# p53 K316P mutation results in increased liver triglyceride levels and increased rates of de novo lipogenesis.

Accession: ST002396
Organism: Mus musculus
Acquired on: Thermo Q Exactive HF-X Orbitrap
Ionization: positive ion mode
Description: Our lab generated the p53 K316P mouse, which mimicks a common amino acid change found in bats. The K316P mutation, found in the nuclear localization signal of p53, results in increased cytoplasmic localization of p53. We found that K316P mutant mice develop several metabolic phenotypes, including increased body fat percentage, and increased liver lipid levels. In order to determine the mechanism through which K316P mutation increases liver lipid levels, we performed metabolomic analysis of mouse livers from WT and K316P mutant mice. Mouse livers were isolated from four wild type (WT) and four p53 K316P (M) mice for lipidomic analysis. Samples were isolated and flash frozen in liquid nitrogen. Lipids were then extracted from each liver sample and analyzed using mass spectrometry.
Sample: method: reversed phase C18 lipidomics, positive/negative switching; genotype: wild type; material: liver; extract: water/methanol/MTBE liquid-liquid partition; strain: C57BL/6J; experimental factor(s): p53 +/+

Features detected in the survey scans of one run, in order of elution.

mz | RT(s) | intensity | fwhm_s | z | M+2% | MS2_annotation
1576.1347 | 616 | 4.0e7 | 8 | 1 | - |
772.5852 | 617 | 8.6e8 | 8 | 1 | 13 | C43H83NO8P+
1644.1962 | 617 | 1.2e8 | 9 | 1 | - |
856.5828 | 617 | 6.3e7 | 13 | 1 | - |
768.5513 | 618 | 8.6e7 | 14 | 1 | 13 |
1558.1213 | 618 | 6.5e7 | 6 | 1 | 62 |
724.5277 | 619 | 4.2e8 | 6 | 1 | 11 | C41H75NO7P+
754.5381 | 619 | 2.1e8 | 6 | 1 | 15 | C42H77NO8P+
613.5192 | 619 | 1.3e8 | 6 | 1 | 10 | C40H69O4+
583.5087 | 619 | 5.2e7 | 6 | 1 | 10 | C39H67O3+
1478.0594 | 619 | 4.1e7 | 5 | 1 | 43 |
750.5450 | 621 | 1.6e8 | 8 | - | - | C43H77NO7P+
663.4535 | 622 | 6.7e8 | 6 | 1 | 10 | Tris(2,4-di-tert-butylphenyl)phosphate, C42H63O4P [M+H]+
744.5899 | 622 | 1.8e8 | 6 | 1 | 12 |
764.5738 | 622 | 1.5e8 | 5 | 1 | 18 |
607.3911 | 622 | 1.1e8 | 6 | 1 | 10 |
770.6054 | 622 | 8.7e7 | 5 | 1 | - |
820.5842 | 622 | 6.5e7 | 6 | 1 | - | C47H83NO8P+
551.3285 | 622 | 4.2e7 | 6 | 1 | - |
658.5406 | 622 | 4.2e7 | 6 | 1 | - |
807.5723 | 622 | 3.8e7 | 9 | - | - |
641.5143 | 622 | 3.4e7 | 5 | 1 | 13 |
828.6112 | 623 | 1.0e8 | 5 | 1 | 14 | C46H87NO9P+
822.5997 | 623 | 4.2e7 | 8 | 1 | 29 |
818.5691 | 625 | 8.4e7 | 5 | 1 | - |
854.6266 | 625 | 7.5e7 | 5 | 1 | - |
799.6042 | 625 | 7.2e7 | 10 | 1 | - |
1568.1683 | 625 | 3.8e7 | 10 | 1 | - |
814.5319 | 625 | 3.4e7 | 4 | 1 | - |
734.5694 | 626 | 1.8e9 | 8 | 1 | 12 |
792.5539 | 626 | 1.7e9 | 6 | 1 | 15 | PE 40:6, C45H78NO8P [M+H]+
651.5347 | 626 | 7.4e8 | 5 | 1 | 12 |
1584.1012 | 626 | 3.1e8 | 5 | 1 | 53 |
838.6220 | 626 | 7.4e7 | 10 | 1 | - |
1468.1326 | 626 | 7.3e7 | 5 | 1 | 43 |
1526.1160 | 626 | 5.9e7 | 6 | 1 | 51 |
1494.1483 | 627 | 2.4e8 | 8 | 1 | 47 |
1552.1328 | 627 | 1.2e8 | 9 | 1 | 51 |
1544.1647 | 628 | 4.9e8 | 6 | 1 | - |
1602.1485 | 628 | 2.8e8 | 6 | 1 | 53 |
1646.2101 | 628 | 9.1e7 | 8 | 1 | 59 |
810.6010 | 630 | 1.1e10 | 10 | 1 | 15 | PC 38:4, C46H84NO8P [M+H]+
1570.1800 | 630 | 1.7e9 | 8 | 1 | - |
1620.1959 | 630 | 1.6e9 | 8 | 1 | 54 |
760.5852 | 631 | 5.0e9 | 10 | 1 | 12 | C42H82NO8P [M+H]+
1520.1641 | 631 | 5.5e8 | 7 | 1 | 43 |
832.5827 | 632 | 3.8e7 | 17 | 1 | - | C46H84NO8P [M+Na]+
813.6131 | 634 | 3.5e8 | 13 | 1 | 6 |
731.6062 | 634 | 2.4e8 | 5 | 1 | 10 | SM 36:1;O2, C41H83N2O6P [M+H]+
617.5142 | 634 | 8.4e7 | 5 | 1 | - |
337.2737 | 634 | 6.8e7 | 5 | - | - | C21H37O3+
634.5408 | 634 | 5.9e7 | 5 | 1 | - |
599.5038 | 634 | 5.5e7 | 5 | 1 | - |
1596.1955 | 635 | 5.5e8 | 6 | 1 | 78 |
1546.1762 | 635 | 3.9e8 | 12 | 1 | 50 |
1517.2032 | 635 | 4.4e7 | 5 | 1 | - |
655.5664 | 635 | 4.0e7 | 5 | - | - |
1578.1433 | 635 | 3.6e7 | 15 | 1 | - |
848.6160 | 636 | 8.6e7 | 8 | 1 | 14 | C49H87NO8P+
808.5834 | 636 | 6.5e7 | 8 | 1 | - |
786.6009 | 637 | 1.6e10 | 8 | 1 | 14 | C44H85NO8P+
1572.1958 | 637 | 3.9e9 | 6 | 1 | 51 |
1554.1483 | 640 | 6.1e8 | 6 | 1 | 51 |
1562.1160 | 641 | 9.6e7 | 6 | 1 | 53 |
794.5695 | 641 | 7.8e7 | 8 | 1 | - |
653.5507 | 641 | 4.8e7 | 8 | 1 | - |
768.5540 | 642 | 4.1e9 | 8 | 1 | 13 |
1536.1021 | 642 | 2.7e9 | 6 | 1 | 50 |
627.5348 | 642 | 2.3e9 | 8 | 1 | 11 |
1486.0863 | 642 | 7.0e7 | 6 | 1 | - |
341.3050 | 642 | 4.5e7 | 8 | 1 | - |
820.6216 | 642 | 3.8e7 | 6 | 1 | - |
790.5357 | 644 | 4.9e7 | 8 | 1 | - |
658.5406 | 644 | 4.8e7 | 6 | 1 | - |
718.5379 | 644 | 4.5e7 | 6 | 1 | - | PE 34:1, C39H76NO8P [M+H]+
796.6208 | 644 | 4.5e7 | 6 | 1 | - |
577.5193 | 644 | 3.9e7 | 6 | 1 | 11 | C37H69O4+
809.6525 | 644 | 3.7e7 | 6 | - | - |
641.5145 | 644 | 3.7e7 | 6 | 1 | - |
836.6162 | 645 | 7.2e8 | 5 | 1 | - |
537.5356 | 645 | 4.9e7 | 6 | 1 | - |
1598.2104 | 646 | 3.0e8 | 6 | 1 | 47 |
1580.1641 | 646 | 1.4e8 | 5 | 1 | 52 |
1622.2103 | 646 | 6.0e7 | 6 | 1 | - |
834.6007 | 646 | 5.9e7 | 25 | - | - |
1648.2258 | 646 | 5.4e7 | 6 | 1 | 83 |
812.6165 | 648 | 6.0e9 | 8 | 1 | 15 | C46H87NO8P+
1624.2257 | 648 | 4.0e8 | 5 | 1 | 52 |
776.5591 | 648 | 1.2e8 | 6 | 1 | - | C45H79NO7P+
806.5695 | 648 | 4.6e7 | 23 | 1 | - | C46H81NO8P+
1512.1015 | 649 | 2.8e8 | 8 | 1 | 54 |
1557.1675 | 649 | 1.5e8 | 6 | 1 | 20 |
794.6065 | 649 | 5.8e7 | 6 | 1 | - | PC O-38:5, C46H84NO7P [M+H]+
1636.2275 | 649 | 5.8e7 | 6 | 1 | 58 |
1520.1023 | 649 | 5.0e7 | 6 | 1 | 80 |
1530.1490 | 649 | 4.6e7 | 9 | 1 | 55 |
744.5540 | 650 | 1.9e9 | 6 | 1 | 12 |
603.5350 | 650 | 1.4e9 | 6 | 1 | 10 |
824.6165 | 650 | 9.5e8 | 6 | 1 | 14 | C47H87NO8P+
1488.1018 | 650 | 7.9e8 | 5 | 1 | 46 |
